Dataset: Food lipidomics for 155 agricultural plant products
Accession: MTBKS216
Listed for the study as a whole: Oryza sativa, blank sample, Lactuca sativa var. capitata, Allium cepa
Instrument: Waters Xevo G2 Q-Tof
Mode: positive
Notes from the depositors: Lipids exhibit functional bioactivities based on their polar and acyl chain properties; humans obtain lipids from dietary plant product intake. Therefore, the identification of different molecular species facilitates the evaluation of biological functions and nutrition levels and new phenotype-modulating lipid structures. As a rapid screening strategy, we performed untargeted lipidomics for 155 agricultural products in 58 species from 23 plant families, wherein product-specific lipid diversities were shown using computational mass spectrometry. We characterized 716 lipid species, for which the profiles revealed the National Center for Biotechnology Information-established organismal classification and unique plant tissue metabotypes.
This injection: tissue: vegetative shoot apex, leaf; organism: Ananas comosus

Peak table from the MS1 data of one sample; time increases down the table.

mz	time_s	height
760.5840	384	1.0e3
885.5590	384	9.8e2
1173.8721	384	5.7e2
750.5508	384	5.6e2
869.1547	384	5.5e2
749.8805	386	7.5e2
167.0357	386	4.5e2
552.4321	389	1.9e3
1055.7437	389	1.6e3
1094.3077	389	6.1e2
760.5969	390	1.3e3
674.6165	390	1.3e3
859.6746	390	9.1e2
660.6109	390	5.0e2
887.5613	390	3.6e2
735.2194	392	9.5e2
873.4874	392	8.0e2
767.6209	392	4.2e2
391.2833	393	1.4e3
781.7229	393	1.1e3
694.6338	393	1.0e3
765.6143	393	8.4e2
825.6784	393	8.3e2
868.6623	393	7.5e2
824.6522	393	7.2e2
878.6586	393	5.4e2
763.6041	393	5.4e2
1045.8088	393	5.3e2
1081.7622	394	1.8e3
887.7519	394	1.0e3
658.6136	394	7.4e2
758.5595	394	6.7e2
338.3397	394	4.9e2
798.6586	394	3.7e2
921.5226	395	2.1e3
925.6990	395	2.1e3
630.5788	395	1.7e3
1072.2927	395	1.1e3
622.5813	395	8.4e2
716.5028	395	8.0e2
427.3866	395	6.0e2
720.5415	395	5.9e2
751.7177	395	5.8e2
715.5132	395	5.7e2
784.5990	396	1.0e3
170.1292	396	9.9e2
885.7007	396	9.5e2
718.5311	396	8.0e2
725.6336	396	8.0e2
628.5657	396	6.1e2
766.6042	396	5.0e2
1074.8678	396	4.0e2
754.7349	397	1.3e3
391.2790	397	1.2e3
190.9574	397	1.0e3
706.1999	397	7.4e2
1250.9208	397	6.7e2
169.1362	397	6.1e2
1075.8447	397	4.9e2
697.4701	397	3.6e2
690.4982	398	1.4e3
926.7170	398	1.1e3
885.5446	398	1.0e3
923.5172	398	7.8e2
1040.8106	398	6.5e2
1005.7577	398	6.0e2
784.6710	398	5.6e2
171.1525	398	3.9e2
397.3802	399	8.9e2
1049.7773	399	7.3e2
1198.8768	399	4.7e2
608.5996	400	1.5e3
1064.7847	400	1.0e3
1251.9335	400	4.9e2
650.6453	400	4.1e2
183.1488	400	3.5e2
607.5926	400	2.2e3
904.1929	400	1.9e3
391.2830	400	1.4e3
1072.8257	400	6.4e2
910.7588	400	3.9e2
825.1449	400	3.6e2
607.6026	401	2.1e3
886.7320	401	1.5e3
1063.7685	401	1.2e3
571.5028	401	8.6e2
171.1495	401	7.0e2
803.6321	401	4.6e2
1031.7765	402	1.8e3
1064.8105	402	1.2e3
1028.2694	402	1.1e3
1086.8943	402	4.5e2
929.6113	403	1.8e3
1060.8376	403	1.7e3
1029.8308	403	1.1e3
537.5623	403	5.5e2
1068.8698	403	4.8e2
524.5375	404	1.6e3
1107.7861	404	9.0e2
553.4501	404	3.7e2
873.7127	405	1.4e3
758.5720	405	1.2e3
1464.9898	405	1.1e3
765.6194	405	7.3e2
611.5508	405	7.2e2
190.9590	405	6.0e2
1200.9305	405	4.5e2
909.6778	405	4.3e2
1467.0121	405	4.0e2
622.6122	405	1.2e3
720.6418	405	1.0e3
632.5822	405	6.0e2
914.7627	405	5.9e2
721.6559	405	4.8e2
648.6243	405	4.6e2
887.5722	405	3.6e2
757.6346	406	1.7e3
882.1766	406	1.7e3
596.5963	406	1.4e3
1201.9232	406	1.0e3
1005.7537	406	9.3e2
882.6865	406	7.3e2
782.5566	406	6.0e2
738.6953	406	5.0e2
595.6009	406	2.2e3
900.7429	406	2.2e3
881.6625	406	1.2e3
1090.8420	406	8.5e2
650.6237	406	6.6e2
902.7536	406	5.9e2
761.5817	406	5.6e2
905.7088	406	4.3e2
721.6774	406	4.2e2
579.5661	406	4.0e2
301.2126	406	3.9e2
708.6421	407	9.8e2
984.7372	407	8.8e2
1090.8010	407	6.8e2
670.6392	407	4.9e2
1201.8977	407	4.9e2
682.6418	407	4.8e2
885.6939	407	4.6e2
802.6187	408	8.3e2
1046.7996	408	7.2e2
427.3757	408	6.7e2
649.6127	408	5.5e2
1200.8809	408	4.0e2
1057.7881	408	1.9e3
983.7405	408	9.1e2
860.1401	408	6.1e2
535.4369	408	4.9e2
863.7986	408	4.3e2
693.5046	408	3.8e2
536.4302	408	3.6e2
1055.8506	409	1.7e3
716.6681	409	1.7e3
957.7629	409	5.3e2
409.3840	409	5.1e2
672.6311	409	4.4e2
937.8783	409	3.7e2
667.3847	410	1.4e3
111.0926	410	9.4e2
899.7391	410	5.8e2
427.3802	410	4.9e2
985.2526	410	4.6e2
700.6545	410	2.1e3
1013.7543	410	9.9e2
860.1608	410	7.7e2
701.6790	410	7.1e2
784.5713	410	4.4e2
712.6132	410	2.0e3
740.7087	410	1.8e3
1078.8377	410	1.6e3
714.4928	410	9.5e2
170.1313	410	8.3e2
880.6679	410	6.5e2
750.6026	410	5.6e2
899.6994	410	5.4e2
1464.9615	410	5.1e2
666.3826	410	4.7e2
805.5374	410	4.0e2
787.6125	410	3.6e2
1050.8343	410	3.5e2
873.5868	411	1.8e3
898.7236	411	1.6e3
710.6931	411	9.4e2
947.2681	411	8.9e2
740.6103	411	3.9e2
1081.8629	411	3.6e2
948.3039	411	3.5e2
701.6492	412	1.1e3
593.6215	412	1.1e3
758.5600	412	1.1e3
190.9613	412	9.4e2
684.5978	412	4.7e2
688.6598	412	3.6e2
598.5732	412	1.3e3
713.6342	412	7.8e2
279.1609	412	5.4e2
167.0374	412	5.0e2
648.6283	412	4.9e2
749.6049	412	4.9e2
701.5655	412	4.1e2
679.5906	412	4.0e2
128.1090	412	3.9e2
1040.8092	413	1.4e3
961.7184	413	1.1e3
899.7517	413	9.4e2
171.1480	413	6.8e2
1040.7550	413	6.2e2
717.5300	413	6.0e2
750.6197	413	5.9e2
619.6306	413	5.7e2
790.6942	413	5.2e2
949.2802	413	4.5e2
1062.8381	413	4.2e2
1055.7599	413	3.9e2
882.6671	413	3.8e2
1039.7760	414	2.0e3
1078.8552	414	1.5e3
885.5512	414	7.6e2
874.7212	414	6.0e2
129.1019	414	4.3e2
784.5928	414	4.0e2
711.6114	414	1.1e3
940.2170	414	9.8e2
1037.8463	414	6.9e2
923.6760	414	6.4e2
619.6384	414	5.5e2
884.6923	414	5.0e2
837.6493	414	5.0e2
922.6868	414	9.7e2
885.5433	414	7.2e2
924.6932	414	3.6e2
962.7196	415	8.6e2
296.2612	415	7.6e2
780.6233	415	6.2e2
724.6522	415	5.1e2
690.5068	415	1.3e3
1041.8482	415	5.9e2
588.5254	415	5.1e2
838.1409	415	4.5e2
574.5547	416	1.2e3
575.5450	416	6.7e2
587.5196	416	6.5e2
183.1490	416	6.3e2
301.2204	416	3.5e2
535.4209	416	1.1e3
812.6494	416	9.1e2
962.2328	416	8.4e2
870.7029	416	6.7e2
860.6867	416	4.9e2
392.2888	416	4.3e2
974.7777	416	4.0e2
698.5903	416	3.7e2
149.9322	416	9.8e2
251.1850	416	4.2e2
624.5897	416	9.5e2
899.7227	416	9.1e2
1451.9702	416	8.8e2
691.5113	416	6.1e2
338.3433	416	4.7e2
671.5657	417	1.1e3
624.5770	417	1.1e3
792.7532	417	7.9e2
633.6176	417	6.0e2
1440.9769	417	5.0e2
973.5228	417	3.7e2
992.7144	417	3.6e2
603.5383	417	3.6e2
859.6970	417	9.9e2
780.6335	417	5.4e2
114.0912	417	5.2e2
775.6836	417	4.8e2
602.5456	417	1.4e3
170.1285	417	1.1e3
603.5615	417	8.4e2
758.6040	417	6.4e2
939.6917	417	5.6e2
536.4333	417	5.3e2
1200.9112	417	5.0e2
922.6951	417	4.1e2
1066.8010	417	6.8e2
718.5336	417	5.4e2
1103.8803	417	4.3e2
1116.8483	417	3.9e2
1449.9757	418	1.5e3
735.6785	418	1.1e3
809.7559	418	1.0e3
622.6149	418	7.0e2
974.8077	418	5.4e2
873.5736	418	2.1e3
887.7224	418	1.1e3
791.7403	418	1.0e3
1471.9541	418	9.8e2
587.5291	418	8.0e2
1472.9800	418	7.1e2
780.6199	418	5.1e2
868.8150	418	4.8e2
650.6624	418	4.7e2
147.9328	418	1.2e3
714.5026	418	1.1e3
912.7528	418	9.5e2
692.5136	418	9.5e2
831.7412	418	3.9e2
649.6100	418	3.6e2
809.7664	419	1.1e3
427.3750	419	6.7e2
717.5089	419	4.8e2
977.0213	419	4.2e2
915.7564	419	1.1e3
637.6135	419	9.8e2
1472.9544	419	8.6e2
190.9562	419	8.0e2
906.5377	419	6.9e2
580.4664	419	6.7e2
736.6834	419	6.2e2
779.7585	419	4.0e2
888.7201	419	3.6e2
846.2837	419	1.5e3
1104.8602	419	1.4e3
758.5712	419	8.9e2
907.5307	419	8.5e2
1105.8358	419	8.3e2
919.7172	419	7.0e2
874.7444	419	5.0e2
1105.8889	419	3.6e2
884.7085	419	2.1e3
1450.9972	419	1.6e3
898.7298	419	1.3e3
779.7478	419	7.1e2
654.6628	419	5.9e2
1067.8326	419	5.9e2
279.1592	419	4.6e2
849.2731	419	4.3e2
886.7242	420	1.9e3
898.7160	420	1.5e3
716.5184	420	1.0e3
873.7036	420	8.7e2
692.5317	420	6.3e2
125.1088	420	6.2e2
780.7487	420	5.9e2
1106.8597	420	4.9e2
1029.8287	420	4.8e2
1441.0035	420	3.8e2
939.7001	420	3.6e2
759.0993	420	3.5e2
905.5306	421	1.2e3
667.6707	421	8.4e2
784.5698	421	7.1e2
716.5345	421	6.0e2
886.5500	421	5.4e2
1067.8118	421	3.6e2
668.6853	421	1.3e3
848.2827	421	9.4e2
655.6669	421	6.6e2
626.6442	421	6.5e2
1110.8020	421	5.8e2
917.7086	421	5.6e2
783.5754	421	5.0e2
392.2806	421	4.9e2
1022.8373	421	4.7e2
684.6543	421	4.6e2
207.1553	421	4.4e2
301.2148	421	4.0e2
885.5591	422	7.1e2
668.6545	422	5.3e2
848.3104	422	5.2e2
219.1754	422	4.7e2
838.7606	422	4.5e2
920.7453	422	4.3e2
279.1628	422	3.9e2
855.5177	422	8.3e2
640.6627	422	6.2e2
631.6021	422	6.0e2
907.5441	422	4.9e2
594.4776	422	4.3e2
962.3624	422	3.7e2
767.6557	423	1.0e3
782.5614	423	7.3e2
727.6155	423	6.0e2
764.7146	423	5.9e2
1451.9705	423	4.2e2
900.7292	423	3.5e2
834.7297	423	4.1e2
748.6137	424	7.1e2
753.6757	424	6.5e2
886.5533	424	5.3e2
793.6253	424	4.1e2
1055.8396	424	1.5e3
748.5986	424	8.8e2
1016.7887	424	8.7e2
111.0901	424	8.3e2
887.7493	424	7.0e2
783.6947	424	5.9e2
725.7255	424	5.0e2
783.6578	424	4.7e2
696.6046	424	4.4e2
338.3427	424	3.9e2
686.6508	425	1.0e3
